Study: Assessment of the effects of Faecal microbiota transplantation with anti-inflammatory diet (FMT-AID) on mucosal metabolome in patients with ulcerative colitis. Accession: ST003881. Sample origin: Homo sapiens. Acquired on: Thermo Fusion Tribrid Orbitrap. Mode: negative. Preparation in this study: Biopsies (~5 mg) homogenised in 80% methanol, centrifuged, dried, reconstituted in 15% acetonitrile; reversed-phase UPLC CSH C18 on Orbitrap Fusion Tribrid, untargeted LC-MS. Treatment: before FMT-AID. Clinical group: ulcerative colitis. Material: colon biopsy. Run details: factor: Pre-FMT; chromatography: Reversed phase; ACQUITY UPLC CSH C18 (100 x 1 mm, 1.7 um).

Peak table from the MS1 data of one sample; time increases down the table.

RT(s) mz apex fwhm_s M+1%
427 148.0403 3.9e4 43 -
427 324.0376 2.9e4 165 -
427 646.3428 2.4e4 7 -
427 228.0646 2.0e4 43 -
427 471.1865 1.9e4 9 -
427 107.0501 1.7e4 9 -
428 358.1988 7.1e4 12 -
428 784.4950 3.6e4 7 -
428 276.9688 2.7e4 43 -
428 180.0666 2.6e4 33 -
428 487.2418 2.4e4 16 -
428 242.0672 2.3e4 30 -
428 614.3531 2.2e4 7 -
428 605.2224 1.8e4 14 -
428 461.2259 1.8e4 7 -
430 210.0409 1.7e5 38 10
430 426.0554 1.2e5 16 14
430 154.0144 8.4e4 12 -
430 668.8798 5.3e4 9 64
430 259.1302 4.4e4 16 -
430 585.3992 3.8e4 9 -
430 330.2038 3.7e4 12 -
430 612.7826 3.4e4 7 95
430 505.1949 2.2e4 14 -
430 496.3261 2.1e4 9 -
430 683.3357 2.1e4 7 -
430 500.2733 2.0e4 23 -
430 240.0516 1.8e4 56 -
432 652.2960 1.3e5 9 32
432 401.2412 9.0e4 14 19
432 164.0353 3.4e4 49 -
432 674.3745 3.2e4 7 -
432 224.0203 2.5e4 33 -
432 328.1519 2.1e4 7 -
432 206.0823 1.8e4 19 -
434 363.1203 1.3e5 7 33
434 463.1842 7.2e4 14 26
434 557.7746 7.1e4 7 50
434 220.0616 6.5e4 12 -
434 717.3441 6.4e4 7 35
434 606.2545 6.1e4 9 -
434 903.4239 5.8e4 10 45
434 651.2645 5.6e4 10 33
434 389.1874 4.3e4 10 -
434 151.0399 4.0e4 21 -
434 338.9690 2.5e4 57 -
434 602.3166 2.4e4 7 -
434 253.9191 2.2e4 197 -
434 477.2364 1.7e4 7 -
434 544.2808 1.6e4 21 -
435 703.3648 2.4e5 9 34
435 190.0510 2.3e5 9 -
435 224.0566 1.5e5 38 -
435 378.1677 1.1e5 9 -
435 555.2795 8.7e4 9 -
435 394.1625 8.5e4 10 -
435 279.0238 7.6e4 50 -
435 269.1034 5.9e4 7 -
435 435.1892 3.4e4 7 -
435 432.1930 2.5e4 9 -
435 613.3325 2.4e4 7 -
435 446.0729 2.0e4 139 -
435 194.0407 1.8e4 52 -
435 192.0303 1.8e4 43 -
437 373.2099 1.2e5 10 17
437 586.2527 9.7e4 7 -
437 256.0764 7.1e4 12 -
437 454.1663 5.5e4 9 -
437 309.1073 2.6e4 7 -
437 428.2523 2.4e4 14 -
437 312.1570 1.9e4 12 -
437 222.9500 1.7e4 17 -
439 262.0336 9.6e4 56 -
439 227.1290 7.5e4 7 -
439 872.4028 6.8e4 7 -
439 443.2632 5.9e4 9 -
439 401.2050 4.5e4 10 -
439 392.1834 2.9e4 9 -
439 501.2578 2.4e4 7 -
439 816.3922 2.0e4 10 -
439 409.1868 1.9e4 7 -
439 573.2901 1.8e4 7 -
441 321.1479 7.7e4 7 -
441 560.2585 7.6e4 7 -
441 504.2296 7.4e4 9 29
441 348.1669 7.3e4 7 -
441 496.2190 5.2e4 9 -
441 528.2298 4.8e4 9 -
441 630.2642 4.7e4 14 -
441 609.2537 3.5e4 7 -
441 720.2724 3.1e4 7 -
441 523.2380 2.9e4 9 -
441 252.0048 2.0e4 45 -
442 150.0560 1.2e5 59 -
442 559.3108 9.6e4 10 24
442 735.3808 9.3e4 9 87
442 731.8339 4.0e4 35 80
442 370.1627 3.0e4 10 -
442 257.1034 2.9e4 7 -
442 465.1999 2.5e4 9 -
442 530.2479 2.2e4 10 -
442 194.0508 2.0e4 12 -
442 209.0457 1.6e4 17 -
444 696.3591 1.8e5 9 34
444 239.0927 5.8e4 7 -
444 376.1519 5.0e4 12 -
444 746.3387 4.5e4 10 39
444 172.0403 3.5e4 23 -
444 328.2246 2.9e4 10 -
444 243.1352 2.7e4 7 -
444 204.0666 2.5e4 21 -
444 479.2996 1.9e4 7 -
446 708.2862 8.1e4 7 -
446 502.2529 8.0e4 7 -
446 583.3111 4.7e4 7 -
446 429.2362 4.0e4 24 -
446 443.2883 3.9e4 9 -
446 215.0926 3.0e4 10 -
446 330.0213 1.8e4 38 -
448 745.8991 2.2e5 7 81
448 603.3009 1.9e5 5 -
448 277.1561 1.7e5 10 15
448 213.9940 1.5e5 9 -
448 542.7367 1.2e5 7 -
448 660.3229 9.2e4 10 -
448 216.0490 9.0e4 9 -
448 742.3157 8.0e4 5 67
448 377.1361 7.5e4 7 -
448 85.0658 7.0e4 9 -
448 495.2107 6.5e4 10 -
448 189.0300 6.1e4 9 -
448 275.9941 4.5e4 9 -
448 371.2307 4.2e4 10 -
448 443.2520 4.1e4 19 -
448 293.9715 4.0e4 59 -
448 267.0466 4.0e4 7 -
448 230.9965 3.6e4 12 -
448 261.0296 3.6e4 9 -
448 431.2155 3.0e4 7 -
448 241.0654 2.7e4 21 -
448 528.2688 2.7e4 14 -
448 551.3212 2.1e4 7 -
448 113.0608 1.7e4 46 -
449 837.3654 8.5e4 7 -
449 182.0822 5.8e4 7 -
449 391.1995 5.3e4 9 -
449 783.3917 5.3e4 9 57
449 167.0349 3.7e4 7 -
449 690.2789 3.2e4 7 -
449 293.1147 2.5e4 10 -
449 194.0511 2.0e4 42 -
451 845.8883 2.1e5 5 97
451 269.1034 8.7e4 7 -
451 372.2147 6.6e4 9 -
451 673.8049 4.7e4 7 80
451 766.8375 3.9e4 5 -
451 679.2596 2.6e4 10 -
453 532.2788 6.1e4 7 -
453 344.2196 6.1e4 10 -
453 385.0936 3.0e4 19 -
453 383.2306 2.2e4 21 -
453 329.1248 2.1e4 21 -
453 425.2044 2.0e4 14 -
453 456.2837 1.7e4 17 -
454 208.0616 9.0e4 7 -
454 203.0925 8.0e4 7 -
454 691.7917 7.5e4 7 -
454 631.1297 6.0e4 10 -
454 357.2149 5.2e4 19 -
454 725.4332 4.0e4 7 -
454 812.4658 4.0e4 7 -
454 549.1978 3.7e4 7 -
454 542.2845 2.9e4 10 -
454 323.0634 2.8e4 54 -
454 459.2468 2.3e4 26 -
454 445.2311 2.2e4 19 -
454 500.2735 1.8e4 7 -
456 458.2630 2.1e5 9 20
456 186.1136 1.7e5 5 -
456 330.2040 1.5e5 10 12
456 227.1290 1.2e5 12 -
456 472.2785 8.3e4 10 29
456 701.3496 6.2e4 7 -
456 522.2579 4.2e4 7 -
456 321.0953 3.6e4 10 -
456 403.2205 3.0e4 9 -
456 544.3001 2.5e4 9 -
456 603.3371 2.5e4 7 -
456 344.1833 2.0e4 10 -
456 377.2048 2.0e4 7 -
456 350.1857 1.9e4 7 -
458 119.0501 2.3e5 7 -
458 572.3062 1.7e5 7 27
458 172.0979 1.1e5 9 -
458 301.0309 1.1e5 7 -
458 314.2090 1.0e5 10 13
458 300.1933 1.0e5 12 -
458 264.9812 8.2e4 7 -
458 187.0377 8.1e4 7 -
458 473.2262 5.7e4 7 -
458 223.0145 5.4e4 7 -
458 435.2257 4.3e4 9 -
458 163.0401 4.3e4 7 -
458 408.2124 4.3e4 9 -
458 295.0140 4.1e4 7 -
458 785.4586 3.4e4 7 -
458 502.3045 2.3e4 7 -
458 558.2950 2.1e4 12 -
458 258.9612 2.0e4 7 -
460 694.3072 5.3e4 7 -
460 165.0589 4.9e4 10 -
460 415.2206 4.4e4 19 -
460 436.1734 4.4e4 12 -
460 520.2280 4.3e4 7 -
460 311.1406 4.1e4 7 -
460 557.2952 3.1e4 9 -
460 544.2639 2.2e4 21 -
461 543.2795 1.2e5 7 23
461 209.0820 1.1e5 7 -
461 915.4374 7.2e4 7 130
461 632.3792 6.2e4 7 -
461 627.7697 5.8e4 5 -
461 174.0560 4.7e4 19 -
461 360.1606 4.2e4 7 -
461 506.1902 1.9e4 9 -
461 732.8371 1.7e4 26 -
463 690.3225 1.2e5 9 62
463 769.2003 1.0e5 7 47
463 689.3172 4.7e4 10 -
463 441.2363 3.8e4 7 -
463 488.2528 1.9e4 26 -
463 176.0716 1.7e4 24 -
465 283.0827 2.2e5 23 12
465 275.1041 1.2e5 12 16
465 209.0456 8.7e4 7 -
465 501.2180 6.6e4 5 -
465 850.4380 4.7e4 5 -
465 283.1554 3.4e4 7 -
465 585.3267 2.0e4 7 -
465 192.0667 2.0e4 14 -
465 487.2422 2.0e4 10 -
465 314.1151 1.7e4 7 -
467 147.0450 8.2e4 11 -
467 781.3486 7.1e4 5 73
467 391.1994 6.5e4 9 -
467 247.9784 4.0e4 9 -
467 348.1935 3.6e4 7 -
467 447.2623 3.4e4 11 -
467 250.0335 3.0e4 7 -
467 537.1850 2.9e4 16 -
467 421.2101 2.7e4 9 -
467 534.2581 2.4e4 7 -
467 642.3486 2.4e4 7 -
467 125.0971 1.9e4 7 -
468 272.0544 2.6e5 9 12
468 342.2404 2.2e5 9 -
468 616.3325 1.1e5 11 29
468 674.2970 9.8e4 7 59
468 700.3540 9.3e4 7 -
468 378.2171 4.6e4 9 -
468 405.2362 4.6e4 9 -
468 193.0507 4.2e4 7 -
468 699.3699 4.1e4 7 -
468 230.0131 3.8e4 112 -
468 262.0256 3.4e4 9 -
468 340.0420 3.3e4 7 -
468 158.0611 2.7e4 7 -
468 289.0446 2.6e4 7 -
468 286.9895 2.5e4 9 -
468 303.9923 2.1e4 7 -
470 534.2944 1.7e5 7 25
470 722.3022 1.1e5 7 27
470 358.1990 9.4e4 16 -
470 371.2307 7.9e4 11 -
470 372.2146 7.5e4 16 -
470 406.1992 5.4e4 11 -
470 276.1279 4.1e4 12 -
470 587.3058 3.6e4 9 -
470 363.9537 3.5e4 11 -
470 405.2151 2.4e4 21 -
470 570.3264 1.8e4 11 -
472 635.2698 1.5e5 5 -
472 573.2904 1.2e5 7 26
472 777.8840 1.1e5 5 76
472 427.2570 9.5e4 9 -
472 220.0303 6.5e4 11 -
472 607.2745 4.5e4 7 -
472 378.2042 3.3e4 9 -
472 317.9479 2.3e4 9 -
472 301.9534 2.1e4 9 -
472 413.9362 1.8e4 11 -
474 321.1461 2.2e5 7 -
474 735.3180 1.2e5 5 78
474 562.2894 1.1e5 7 27
474 725.8309 1.1e5 5 -
474 206.0823 8.7e4 11 -
474 501.2688 6.3e4 7 23
474 338.1727 6.0e4 9 -
474 225.1133 4.5e4 13 -
474 139.0764 3.9e4 7 -
474 622.7530 3.8e4 9 -
474 411.2621 1.8e4 7 -
474 530.2844 1.8e4 7 -
474 367.1517 1.7e4 21 -
476 179.0350 1.4e5 11 -
476 195.0640 7.9e4 11 -
476 217.1083 6.7e4 7 -
476 397.2463 5.8e4 11 -
476 471.1870 5.7e4 9 -
476 374.2089 5.3e4 9 -
476 247.1189 4.6e4 9 -
476 157.0506 4.6e4 18 -
476 173.4684 2.8e4 42 -
476 218.0858 2.7e4 9 -
476 387.2255 2.2e4 7 -
476 454.2679 2.2e4 23 -
476 188.0354 2.0e4 49 -
476 101.9413 1.8e4 30 -
477 247.0826 8.3e4 12 -
477 481.2101 7.5e4 9 -
477 431.0991 6.5e4 7 -
477 334.1777 5.3e4 9 -
477 364.1885 5.3e4 9 -
477 441.2363 4.7e4 9 -
477 443.2883 4.6e4 9 -
477 555.3522 4.3e4 7 -
477 399.2620 3.7e4 14 -
477 632.3792 3.7e4 7 -
477 442.2680 2.6e4 18 -
477 533.1312 2.3e4 9 -
477 730.7900 2.0e4 11 -
479 189.0768 1.4e5 12 -
479 138.0196 1.0e5 9 -
479 227.1290 6.6e4 9 -
479 456.1785 5.4e4 11 -
479 577.2988 5.3e4 5 -
479 157.0870 4.1e4 14 -
479 461.2414 4.1e4 9 -
479 270.0962 2.1e4 7 -
479 557.3315 1.8e4 12 -
479 437.2775 1.7e4 7 -
481 542.2842 2.1e5 7 -
481 621.3011 1.4e5 5 60
481 742.3521 1.1e5 5 86
481 851.8914 8.9e4 5 -
481 690.8569 8.9e4 5 59
481 486.2579 8.3e4 7 -
481 289.0756 7.7e4 32 15
481 834.3446 6.8e4 5 -
481 340.1883 5.8e4 11 -
481 392.1836 4.7e4 19 -
481 164.0353 4.5e4 16 -
481 461.2052 3.1e4 9 -
481 631.3113 2.6e4 11 -
481 482.2994 1.7e4 7 -
481 255.1353 1.6e4 9 -
483 175.0976 8.0e4 14 -
483 826.9146 6.6e4 5 78
483 376.2249 2.6e4 12 -
483 840.8584 2.1e4 9 -
483 439.2934 1.9e4 12 -
483 473.2263 1.7e4 7 -
484 552.2479 6.3e4 7 -
484 274.1124 4.0e4 7 -
484 470.2628 2.7e4 16 -
484 145.0505 2.3e4 21 -
486 305.1513 1.1e5 9 -
486 241.1449 9.2e4 7 -
486 658.3799 7.7e4 7 -
486 327.1204 5.9e4 7 -
486 373.1260 4.9e4 7 -
486 502.2532 4.5e4 5 27
486 490.7401 4.0e4 5 -
486 229.1084 3.5e4 12 -
486 471.2834 2.1e4 18 -
488 675.3147 8.5e4 5 69
488 263.9737 8.2e4 7 -
488 444.1741 5.7e4 7 -
488 260.9877 5.7e4 19 -
488 275.9228 5.7e4 17 -
488 787.4595 5.6e4 7 -
488 234.9707 5.1e4 7 -
488 514.2895 2.7e4 10 -
488 135.0451 2.6e4 25 -
488 159.0122 2.3e4 16 -
488 292.9257 2.2e4 21 -
488 528.3051 2.2e4 40 -
488 514.3256 1.9e4 18 -
488 273.1349 1.8e4 63 -
488 387.0081 1.7e4 16 -
490 623.2490 1.3e5 7 -
490 809.4442 1.1e5 5 45
490 544.2044 8.8e4 26 47
490 227.0928 8.4e4 9 -
490 356.2563 6.0e4 14 19
490 277.9779 5.1e4 17 -
490 471.1933 4.9e4 7 -
490 544.3002 4.8e4 7 -
490 465.2154 4.0e4 7 -
490 615.2990 3.0e4 10 -
